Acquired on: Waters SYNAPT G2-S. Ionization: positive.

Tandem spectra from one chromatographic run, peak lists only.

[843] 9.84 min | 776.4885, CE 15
mz,norm. int.
89.0597,87
133.0856,31
550.3236,31
709.4359,31
746.4630,33
761.2297,29
766.1431,27
768.6279,26
768.6692,27
776.4908,100

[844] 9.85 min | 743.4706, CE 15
mz,norm. int.
89.0592,32
133.0862,15
147.1023,10
177.1121,11
186.1238,16
431.2649,12
648.3990,10
672.0054,10
741.9648,13
743.4613,100

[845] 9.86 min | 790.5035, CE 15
mz,norm. int.
89.0600,16
133.0863,8
145.1247,7
177.1130,11
461.2759,6
757.4754,7
762.4803,6
788.4978,7
788.9884,7
790.4963,100

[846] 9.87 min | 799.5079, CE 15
mz,norm. int.
89.0603,16
133.0867,14
489.2990,8
558.8546,8
636.3897,9
697.4285,7
733.2547,10
734.9515,9
768.6786,9
799.4994,100

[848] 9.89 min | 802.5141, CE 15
mz,norm. int.
89.0600,60
133.0867,32
621.4713,36
621.4874,91
745.4781,32
746.4747,49
792.4843,42
800.6954,43
802.5026,83
802.5176,100

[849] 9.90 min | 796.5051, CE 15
mz,norm. int.
89.0602,17
591.3672,7
765.2699,7
768.9538,7
782.4962,8
782.8790,9
783.4974,8
785.2291,7
794.4830,9
796.5107,100

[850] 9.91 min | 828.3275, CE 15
mz,norm. int.
89.0594,85
417.2451,46
765.4855,40
794.2954,69
800.5088,58
815.1077,56
826.3327,41
826.5024,68
826.5233,48
826.7088,100

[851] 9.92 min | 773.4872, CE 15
mz,norm. int.
89.0599,19
562.8460,12
651.3972,11
744.4537,11
744.8658,12
747.0696,11
759.6581,11
761.1509,14
771.8696,12
773.4812,100

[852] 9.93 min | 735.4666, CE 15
mz,norm. int.
89.0611,17
133.0855,8
680.4196,7
697.4449,9
698.1923,8
709.4368,13
712.4298,10
721.0569,8
728.4631,9
735.4579,100

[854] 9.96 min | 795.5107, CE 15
mz,norm. int.
89.0595,44
505.2975,27
739.4312,21
768.6844,23
773.8118,21
782.6835,36
793.9001,23
794.0015,22
795.5040,100
795.5216,39

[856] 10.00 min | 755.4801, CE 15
mz,norm. int.
89.0600,37
133.0845,20
184.0724,19
273.8323,19
512.3240,20
617.0905,18
724.4472,18
745.4537,17
753.9655,39
755.4714,100

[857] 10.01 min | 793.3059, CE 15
mz,norm. int.
89.0593,100
229.1419,54
752.4683,45
756.0703,50
776.4895,53
780.0923,61
790.9959,57
791.4979,48
791.6775,85
791.6954,59

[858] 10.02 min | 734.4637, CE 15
mz,norm. int.
89.0610,54
103.0755,12
133.0857,15
213.1101,13
585.6093,18
653.2474,13
680.2501,14
680.4224,12
690.4209,13
734.4669,100

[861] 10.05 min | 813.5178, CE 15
mz,norm. int.
89.0593,24
424.2592,14
631.8859,14
782.4904,13
785.2914,14
787.8217,14
797.0062,13
798.5120,18
812.0012,35
813.5167,100

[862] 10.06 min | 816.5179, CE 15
mz,norm. int.
89.0599,100
679.4319,43
713.4338,40
724.2672,64
751.9794,40
785.7079,39
805.8948,47
814.9269,58

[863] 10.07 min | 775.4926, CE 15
mz,norm. int.
89.0593,20
503.3188,8
675.4176,9
716.1613,9
724.4391,10
731.3047,9
733.4472,10
745.4710,10
759.6858,9
775.4937,100

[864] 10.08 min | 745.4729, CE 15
mz,norm. int.
89.0597,54
133.0878,26
479.2996,31
637.1508,34
651.5785,31
675.4149,27
678.9127,38
712.8405,29
727.7067,49
745.4709,100

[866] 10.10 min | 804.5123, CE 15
mz,norm. int.
89.0602,13
621.4816,19
709.8509,9
738.4688,9
745.4708,11
762.4775,9
788.5104,8
802.4930,13
802.8282,17
804.5041,100

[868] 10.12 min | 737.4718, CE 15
mz,norm. int.
89.0599,45
565.8557,34
621.3740,28
657.0766,27
659.2329,23
660.0154,23
695.4149,22
725.0370,30
735.5162,33
737.4758,100

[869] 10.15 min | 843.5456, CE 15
mz,norm. int.
89.0597,47
694.6563,38
788.7421,40
811.5164,50
826.5195,39
829.5084,71
832.7181,41
842.0161,39
842.0396,50
843.5473,100

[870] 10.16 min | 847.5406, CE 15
mz,norm. int.
417.2416,8
584.8622,5
794.6919,5
818.5049,6
818.9969,8
821.8608,7
826.1957,6
834.9266,5
836.0358,5
847.5357,100

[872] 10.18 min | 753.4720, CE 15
mz,norm. int.
89.0604,23
133.0858,11
610.3796,10
632.8938,7
680.1500,7
702.6716,7
726.6036,9
738.4650,7
744.1400,9
753.4748,100

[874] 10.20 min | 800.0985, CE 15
mz,norm. int.
89.0595,9
651.4119,10
757.4725,9
770.8727,10
780.6717,10
786.2845,16
788.2738,9
788.3018,12
798.4815,13
800.0918,100

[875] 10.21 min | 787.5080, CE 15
mz,norm. int.
89.0595,58
184.0726,100
666.1359,28
741.0748,30
770.8742,30
773.4974,44
782.4755,29
785.6877,36
785.9961,90
787.5131,38

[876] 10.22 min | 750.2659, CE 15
mz,norm. int.
89.0600,24
199.0941,24
244.1683,12
630.1453,13
671.4192,14
726.4630,17
729.4774,13
741.1187,12
748.6453,15
750.2653,100

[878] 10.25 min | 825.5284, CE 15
mz,norm. int.
89.0598,10
650.7307,8
657.9030,5
674.4122,10
782.4822,5
804.5048,6
819.8298,6
823.5839,7
823.7222,7
825.5260,100

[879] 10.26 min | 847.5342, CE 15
mz,norm. int.
577.3575,6
577.6819,6
632.3800,5
658.4418,5
698.7849,5
814.7219,6
831.5134,6
835.7234,6
846.0203,5
847.5289,100

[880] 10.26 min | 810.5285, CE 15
mz,norm. int.
89.0601,62
184.0727,37
666.7296,29
726.9566,34
761.9545,29
777.8141,31
794.4641,40
804.0645,41
806.2628,39
810.5289,100

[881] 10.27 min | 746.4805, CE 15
mz,norm. int.
89.0589,100
101.0596,66
133.0862,77
213.1106,65
624.8568,47
626.3915,50
682.0840,52
700.4442,54
709.7780,47
727.1202,49

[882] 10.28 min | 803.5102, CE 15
mz,norm. int.
621.4825,18
621.7849,17
675.4117,18
743.4689,18
767.4747,15
770.6835,16
775.3033,18
775.7965,21
789.5192,17
803.5087,100

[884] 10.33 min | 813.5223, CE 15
mz,norm. int.
89.0598,17
133.0885,18
726.2915,20
763.8659,21
773.8973,19
779.4777,33
783.4785,17
799.7077,18
811.7695,26
813.5200,100

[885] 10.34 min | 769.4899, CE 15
mz,norm. int.
89.0605,65
133.0850,39
213.1111,31
691.9331,36
719.4474,35
730.4686,39
730.7049,43
731.7030,31
746.4581,52
769.4888,100

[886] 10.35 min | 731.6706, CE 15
mz,norm. int.
89.0602,57
103.0748,61
184.0731,77
620.8751,71
668.6780,71
695.4338,64
697.4352,100
704.2308,60
730.0444,76
731.6611,74

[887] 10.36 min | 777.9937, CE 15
mz,norm. int.
89.0606,28
133.0844,13
524.9161,11
660.2153,12
709.4399,11
717.1167,11
751.4767,12
758.5972,11
768.0775,12
777.9922,100

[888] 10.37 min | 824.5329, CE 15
mz,norm. int.
89.0600,22
518.3226,20
691.4382,16
693.1373,23
770.8110,17
811.4954,29
811.5146,18
822.8406,20
823.0252,21
824.5300,100

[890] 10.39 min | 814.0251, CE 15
mz,norm. int.
89.0607,53
767.4932,47
789.4995,32
797.4921,36
800.3130,41
806.4441,39
807.3337,37
812.1644,35
812.4966,100
814.0277,38

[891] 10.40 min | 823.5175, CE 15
mz,norm. int.
103.0758,10
631.4121,9
716.7668,7
781.7405,8
782.6829,9
790.0133,9
790.9041,9
806.8996,7
811.3103,9
823.5173,100

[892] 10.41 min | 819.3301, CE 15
mz,norm. int.
89.0605,57
401.9223,49
803.7642,79
805.9117,52
807.9765,60
817.4964,58
817.5134,53
817.6931,62
817.7106,100
819.3299,98

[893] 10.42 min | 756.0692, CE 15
mz,norm. int.
184.0736,17
458.2759,20
519.9183,17
624.5923,26
738.2211,24
738.9458,20
741.6623,20
744.2710,18
754.4501,17
756.0701,100

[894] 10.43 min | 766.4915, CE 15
mz,norm. int.
89.0598,100
572.7095,60
693.4310,61
697.0378,84
728.3130,59
729.8594,76
745.4662,65
753.8012,62
758.4974,61
766.4801,68

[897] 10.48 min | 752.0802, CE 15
mz,norm. int.
89.0594,94
465.2887,65
626.0469,65
689.3783,63
693.9338,98
731.9281,65
738.6732,100
738.8948,89
745.8709,64
750.5284,84

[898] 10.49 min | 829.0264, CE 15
mz,norm. int.
381.2266,10
454.0743,9
511.5708,11
689.5909,10
695.0884,9
773.8849,11
811.5158,10
820.9449,14
827.5223,23
829.0281,100

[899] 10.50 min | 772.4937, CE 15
mz,norm. int.
549.3452,32
577.3641,31
741.3055,31
744.0657,45
756.0746,32
757.4542,38
770.7614,34
770.8733,100
770.9818,60
772.4930,67

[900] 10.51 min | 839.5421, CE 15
mz,norm. int.
523.9785,18
567.7637,16
661.9121,15
799.0613,17
811.5232,32
819.0217,17
827.3326,19
832.3512,26
838.0085,16
839.5503,100

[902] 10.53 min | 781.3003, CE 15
mz,norm. int.
184.0752,100
555.3328,21
597.4818,52
624.0053,24
721.4703,28
722.4804,32
738.7983,21
779.6917,45
779.7021,24
781.3047,23

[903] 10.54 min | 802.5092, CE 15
mz,norm. int.
133.0877,14
734.7789,12
739.1084,14
765.4753,12
772.9617,12
775.5053,10
785.7271,12
792.0933,13
793.4985,10
802.5061,100

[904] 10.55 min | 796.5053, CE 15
mz,norm. int.
89.0601,14
715.9659,10
737.4479,19
768.5600,12
784.1954,18
785.1055,15
785.3272,12
785.7000,18
794.8416,14
796.5043,100

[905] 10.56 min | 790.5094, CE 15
mz,norm. int.
89.0605,84
359.1998,43
634.4023,42
634.8067,40
681.1569,66
772.2217,41
775.7314,45
777.0744,43
779.2814,45
790.5089,100

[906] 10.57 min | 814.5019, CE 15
mz,norm. int.
89.0609,25
466.8506,19
522.3256,20
697.0488,24
737.8106,21
744.7853,19
763.1334,19
788.4975,18
788.6740,20
814.5024,100

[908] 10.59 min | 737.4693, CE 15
mz,norm. int.
89.0602,57
604.1121,40
680.4198,43
703.2540,58
707.4366,74
717.4490,44
724.4293,47
728.4511,49
735.8586,51
737.4706,100

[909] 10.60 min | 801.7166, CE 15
mz,norm. int.
592.8746,78
680.4401,51
767.6766,54
774.3566,44
781.1251,48
785.3868,45
785.4843,44
791.2910,50
797.7292,50
800.1022,100

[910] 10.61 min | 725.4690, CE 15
mz,norm. int.
89.0604,100
530.5847,53
637.3928,53
644.3956,73
650.4090,55
695.4117,58
713.5596,52
714.2918,49
715.2559,49
718.4566,58

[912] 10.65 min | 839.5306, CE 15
mz,norm. int.
528.3052,18
791.4760,28
805.7208,19
808.5123,29
817.3165,15
822.2764,15
822.7603,17
826.5096,16
837.8774,18
839.5358,100

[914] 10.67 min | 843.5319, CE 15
mz,norm. int.
89.0590,11
794.0114,8
798.1736,8
806.5085,9
812.7348,8
817.3336,11
826.1323,9
826.4991,8
829.0451,9
843.5303,100

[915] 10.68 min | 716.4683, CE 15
mz,norm. int.
204.1385,76
403.2286,74
534.3354,86
554.3495,75
574.0062,87
622.3790,100
673.8477,85
677.5076,96
685.6186,89
700.6439,97

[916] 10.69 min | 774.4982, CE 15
mz,norm. int.
89.0595,100
408.2433,61
651.6506,64
724.2863,50
726.6871,52
749.8945,61
751.0618,52
757.2122,54
758.0621,55
766.1768,54

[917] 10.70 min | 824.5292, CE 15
mz,norm. int.
89.0588,27
521.6713,26
742.6796,27
757.4777,42
785.7129,29
793.4877,32
793.5124,29
796.9175,26
822.5368,27
824.5250,100

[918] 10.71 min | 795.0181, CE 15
mz,norm. int.
89.0606,60
259.1676,59
345.9742,63
741.4487,63
742.7542,84
742.8104,62
765.0681,64
784.8126,88
793.3235,62
793.4999,100

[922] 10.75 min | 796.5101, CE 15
mz,norm. int.
700.0408,5
738.4595,5
741.1393,5
747.8922,4
752.7484,5
759.4935,4
777.1567,4
779.5651,5
784.8864,5
796.5089,100

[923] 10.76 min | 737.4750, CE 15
mz,norm. int.
318.9953,32
533.9806,33
563.3393,37
588.5347,43
643.7418,44
701.8496,54
709.9503,31
712.5322,31
727.1289,33
737.4768,100

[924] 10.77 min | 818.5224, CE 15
mz,norm. int.
395.2338,20
731.1245,25
732.9584,21
770.8795,30
781.4799,22
785.2933,23
788.1541,23
806.3047,23
818.5119,100
818.5331,99

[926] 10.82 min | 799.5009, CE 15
mz,norm. int.
775.4812,18
777.8124,19
778.2253,28
779.0087,19
781.1489,18
784.9931,18
785.4890,35
785.5047,26
785.6865,19
799.4994,100

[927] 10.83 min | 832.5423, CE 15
mz,norm. int.
610.1390,17
669.1545,18
767.0052,20
787.0743,19
788.2859,16
789.5459,12
797.3139,15
805.3226,12
818.5309,14
832.5411,100

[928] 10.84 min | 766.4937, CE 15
mz,norm. int.
89.0603,54
357.8965,33
533.3334,33
588.3618,34
617.3766,34
668.6823,35
737.8660,37
750.0598,34
755.4681,47
766.4985,100

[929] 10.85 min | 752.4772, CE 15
mz,norm. int.
89.0597,39
417.2434,38
530.9312,25
572.6863,26
725.9407,25
732.2561,33
739.2749,35
741.1102,32
752.4695,100
752.4863,58

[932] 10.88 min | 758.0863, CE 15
mz,norm. int.
86.0969,13
124.9991,5
184.0738,100
185.0757,5
561.1094,5
743.0089,4
750.4547,6
752.7992,5
755.9818,5
756.4536,4

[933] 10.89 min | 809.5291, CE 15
mz,norm. int.
630.3693,54
705.4210,45
723.1973,34
731.4551,54
749.6003,88
785.2838,40
794.0022,42
801.5113,40
806.0092,43
809.5326,100

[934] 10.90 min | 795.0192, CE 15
mz,norm. int.
517.8047,65
664.6735,70
737.4557,86
752.4640,72
755.5035,81
763.4777,66
765.2682,75
767.9940,96
778.2292,69
781.4854,100

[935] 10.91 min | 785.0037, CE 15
mz,norm. int.
184.0748,83
665.4417,21
743.0698,25
754.4310,25
765.4634,26
767.4948,25
771.0814,27
773.1494,26
775.7997,33
784.9926,100

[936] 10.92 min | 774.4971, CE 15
mz,norm. int.
89.0608,18
709.6225,20
717.5010,18
741.2466,19
743.8076,22
749.8655,19
758.6807,16
759.4965,18
772.7986,21
774.4937,100

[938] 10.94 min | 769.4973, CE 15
mz,norm. int.
526.4797,59
657.6044,64
663.3989,66
722.2929,63
747.4466,75
748.6237,72
760.2994,59
761.4783,76
767.9733,65
769.5024,100

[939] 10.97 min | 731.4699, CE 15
mz,norm. int.
89.0600,77
627.6688,53
671.6243,47
680.4250,53
683.8420,51
688.8646,56
697.8361,61
717.4368,66
717.8372,57
731.4664,100

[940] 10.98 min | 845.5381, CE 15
mz,norm. int.
720.8604,36
743.7880,34
749.9019,33
780.5438,42
799.8856,42
801.3149,34
814.3080,34
819.1872,41
829.7957,43
845.5412,100

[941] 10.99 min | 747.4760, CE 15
mz,norm. int.
253.1639,14
326.1945,18
504.3070,20
505.2967,14
649.4063,13
690.0956,16
703.0594,17
721.2979,16
738.7935,19
747.4734,100

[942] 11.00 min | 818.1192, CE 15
mz,norm. int.
89.0593,100
133.0873,68
309.1903,81
785.5015,63
791.4995,98
792.6448,75
795.1882,72
799.7615,62
805.6875,59
818.1238,68

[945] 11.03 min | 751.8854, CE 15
mz,norm. int.
538.9414,70
662.7561,75
673.4065,65
709.4378,71
723.6208,70
730.9528,72
738.4628,100
741.2563,69
743.6329,66
744.2609,81

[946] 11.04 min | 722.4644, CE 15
mz,norm. int.
199.0947,100
401.2551,71
424.7489,99
577.3511,99
637.8719,82
657.4105,73
688.4304,78
704.9338,89
709.0586,68
716.9560,75

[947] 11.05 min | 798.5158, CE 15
mz,norm. int.
564.3375,32
592.9487,33
645.0790,26
669.1058,30
763.2578,26
768.2833,35
773.1650,27
781.9891,32
787.8890,36
798.5214,100

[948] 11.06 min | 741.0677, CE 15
mz,norm. int.
89.0601,15
511.5703,15
558.9441,20
660.2025,14
709.2104,12
713.2350,16
719.4469,13
723.2991,23
727.0349,13
741.0668,100

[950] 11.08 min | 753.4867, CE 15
mz,norm. int.
508.5615,42
549.8267,41
734.4693,69
740.6648,60
740.8113,44
740.8847,49
741.2661,100
741.3065,70
744.7200,58
753.4941,61

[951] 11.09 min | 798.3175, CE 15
mz,norm. int.
89.0602,100
401.4187,63
671.5060,60
681.3434,66
753.1351,61
767.8878,77
768.9500,80
771.8092,58
790.0135,63
796.5081,79

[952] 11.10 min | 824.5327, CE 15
mz,norm. int.
432.2579,42
690.4346,35
758.6336,38
773.1474,41
776.4663,32
811.4973,44
811.5136,40
811.7110,31
815.8497,35
824.5405,100

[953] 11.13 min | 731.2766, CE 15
mz,norm. int.
89.0590,100
133.0888,43
552.0877,51
586.9669,54
648.0110,58
713.4314,44
718.7922,64
722.4748,43
729.6511,47
729.6647,75

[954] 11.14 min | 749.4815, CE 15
mz,norm. int.
89.0591,95
213.1108,79
463.7735,59
562.3503,76
676.9009,84
705.6319,63
709.7657,63
719.1227,68
739.2806,57
749.4828,100

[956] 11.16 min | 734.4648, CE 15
mz,norm. int.
655.0029,27
677.4210,26
677.6031,58
701.1804,28
721.1138,27
723.9514,26
723.9649,28
725.8050,33
728.1414,39
734.4680,100

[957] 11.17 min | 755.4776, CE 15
mz,norm. int.
89.0603,16
184.0732,100
570.5991,16
660.2181,13
660.7297,12
705.9266,16
720.7214,11
744.0550,12
744.4535,12
755.4774,70

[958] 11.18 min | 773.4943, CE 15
mz,norm. int.
89.0603,19
614.7365,21
703.4394,17
719.4432,21
723.4457,15
751.0751,16
762.8531,18
765.6194,16
768.4724,18
773.4869,100

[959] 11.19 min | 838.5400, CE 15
mz,norm. int.
89.0606,79
687.5751,57
720.0918,73
733.6313,58
749.1218,56
787.7233,76
794.5042,76
809.5190,100
837.0374,51
838.5285,60

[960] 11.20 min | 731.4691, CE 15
mz,norm. int.
89.0592,73
457.5424,82
459.2917,60
528.1344,73
694.4427,100
718.8406,54
721.2711,54
724.7114,70
727.7330,51
731.4766,73

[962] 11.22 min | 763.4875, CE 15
mz,norm. int.
571.0078,45
672.9057,40
678.9625,70
731.9637,41
732.0879,41
742.5000,37
751.1458,38
761.8953,52
763.4828,75
763.4980,100

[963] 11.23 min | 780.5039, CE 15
mz,norm. int.
280.6926,62
489.2968,75
563.0141,64
597.4855,76
721.4579,77
745.2748,82
760.4874,66
763.4822,91
770.0764,100
780.4981,63

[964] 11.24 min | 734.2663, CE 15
mz,norm. int.
89.0596,60
607.3668,38
704.3477,42
706.6530,40
711.6274,50
720.1991,48
724.2676,38
731.9703,60
732.4721,41
732.6637,100

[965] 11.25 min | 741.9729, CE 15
mz,norm. int.
89.0604,100
301.8590,69
457.5136,54
506.2968,94
563.3397,56
629.1183,58
668.4283,56
673.4088,88
694.6983,72
713.9329,57

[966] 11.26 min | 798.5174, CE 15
mz,norm. int.
543.6049,36
665.0874,36
705.1898,37
707.1048,51
764.1504,50
784.8893,56
785.0940,100
786.2837,36
798.5101,97
798.5255,77

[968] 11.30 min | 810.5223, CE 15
mz,norm. int.
184.0743,49
744.0723,44
745.7639,57
748.4521,51
795.4095,69
797.1676,51
797.5073,53
802.1591,43
805.7929,45
810.5193,100

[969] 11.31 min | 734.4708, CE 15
mz,norm. int.
59.0500,79
613.5482,64
665.8144,65
717.6011,66
721.0511,67
723.2735,67
724.4274,94
724.4385,73
726.4391,72
734.4620,100

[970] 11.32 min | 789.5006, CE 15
mz,norm. int.
191.1280,16
466.7983,12
720.4494,17
726.8453,12
733.0859,16
774.3286,14
776.3126,15
781.4888,13
781.9806,14
789.5024,100

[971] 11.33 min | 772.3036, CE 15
mz,norm. int.
89.0590,56
446.8735,55
559.0730,58
740.6353,80
746.4738,98
748.9690,56
758.4833,80
761.0352,64
769.9050,54
772.3150,100

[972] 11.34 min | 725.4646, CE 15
mz,norm. int.
562.3436,25
572.3541,25
610.3773,28
694.9323,27
698.0297,24
709.5852,30
711.4377,27
711.6371,26
714.4604,36
725.4562,100

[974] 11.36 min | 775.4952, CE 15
mz,norm. int.
673.7726,44
738.9754,52
757.6324,51
759.2914,48
761.2826,52
761.8806,59
762.9820,68
773.9283,56
775.4870,100
775.5052,100

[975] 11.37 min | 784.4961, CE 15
mz,norm. int.
184.0745,92
575.9119,67
659.3943,68
753.0714,68
753.3829,67
755.4631,82
767.0023,83
775.1666,80
784.4879,100
784.5002,72

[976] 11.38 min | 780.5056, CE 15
mz,norm. int.
475.2817,55
563.3438,75
623.7482,50
687.6343,100
700.9444,68
747.2554,93
756.2653,59
764.6832,51
767.8820,65
768.2587,53

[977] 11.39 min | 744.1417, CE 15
mz,norm. int.
534.0897,90
633.3477,72
701.1346,77
711.6219,73
723.4583,100
729.6730,75
730.9557,74
734.0642,84
734.7447,78
735.8123,80

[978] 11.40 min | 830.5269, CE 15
mz,norm. int.
440.2859,38
456.5352,35
665.7619,37
699.2625,47
730.4922,33
796.0308,37
814.9224,39
817.3072,39
821.0266,38
830.5172,100

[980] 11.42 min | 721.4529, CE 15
mz,norm. int.
202.7980,31
621.3802,26
646.4041,29
670.3052,31
673.6591,28
686.6309,26
692.9289,30
711.1053,27
711.4611,50
721.4463,100

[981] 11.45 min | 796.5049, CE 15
mz,norm. int.
577.6051,14
692.6328,12
700.4301,14
765.4791,14
766.4877,14
767.4684,17
782.6802,20
783.2853,12
796.4972,100
796.5164,92

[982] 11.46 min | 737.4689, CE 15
mz,norm. int.
89.0580,42
186.1232,41
549.3334,43
631.3747,48
635.4018,52
646.4016,60
700.9344,37
725.8718,39
737.4609,80
737.4750,100

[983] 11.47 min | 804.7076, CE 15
mz,norm. int.
532.3425,67
700.0887,61
734.2947,52
738.6136,55
740.6108,100
742.7962,54
753.2729,55
789.9420,89
802.9188,61
804.7188,54

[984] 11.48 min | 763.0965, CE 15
mz,norm. int.
159.1383,70
456.3413,74
565.8512,63
601.9752,65
672.9332,70
703.7802,78
709.4396,67
721.4651,100
735.6473,71
740.9609,94

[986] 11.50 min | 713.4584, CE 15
mz,norm. int.
177.1121,100
489.8886,77
496.8159,71
624.6360,80
670.6165,74
677.9864,79
682.2588,85
692.7869,90
703.4529,87
704.7924,100

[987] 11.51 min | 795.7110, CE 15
mz,norm. int.
691.6888,67
704.1382,75
705.4271,67
728.5855,66
756.3339,74
767.4479,100
774.1921,68
784.9888,66
785.2409,91
794.1151,100

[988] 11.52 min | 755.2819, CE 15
mz,norm. int.
89.0603,18
184.0761,16
519.3201,18
548.3375,17
721.0370,20
742.1163,15
743.1419,23
749.7919,22
752.2708,17
755.2787,100

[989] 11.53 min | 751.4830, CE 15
mz,norm. int.
566.8512,37
611.3831,51
687.2736,38
726.1033,37
727.1165,54
728.1668,59
737.4476,36
738.2623,45
741.0616,70
751.4749,100

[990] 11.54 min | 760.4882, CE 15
mz,norm. int.
184.0753,66
596.3769,52
672.9109,43
728.0586,54
728.7325,62
729.3878,43
733.4476,42
745.2214,48
746.6593,52
760.4832,100

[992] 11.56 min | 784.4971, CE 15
mz,norm. int.
184.0747,14
740.9709,16
755.4700,19
758.1094,16
769.9844,18
774.2070,14
775.4711,17
775.8438,16
779.3094,17
784.4901,100

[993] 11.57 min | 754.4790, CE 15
mz,norm. int.
357.2202,87
490.0967,86
526.3477,84
533.3323,87
647.4397,91
688.9193,95
714.4373,100
721.6875,91
749.9788,85
754.4762,89

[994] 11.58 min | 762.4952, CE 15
mz,norm. int.
89.0587,38
451.2871,37
533.8407,45
553.3306,43
653.0925,38
746.1679,100
753.5669,38
754.1490,69
762.4847,98
762.5021,51

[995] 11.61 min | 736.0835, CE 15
mz,norm. int.
133.0873,58
417.2553,46
556.4836,52
641.5846,49
653.6386,61
705.2778,77
706.4507,53
712.1323,100
723.5619,57
728.7341,59
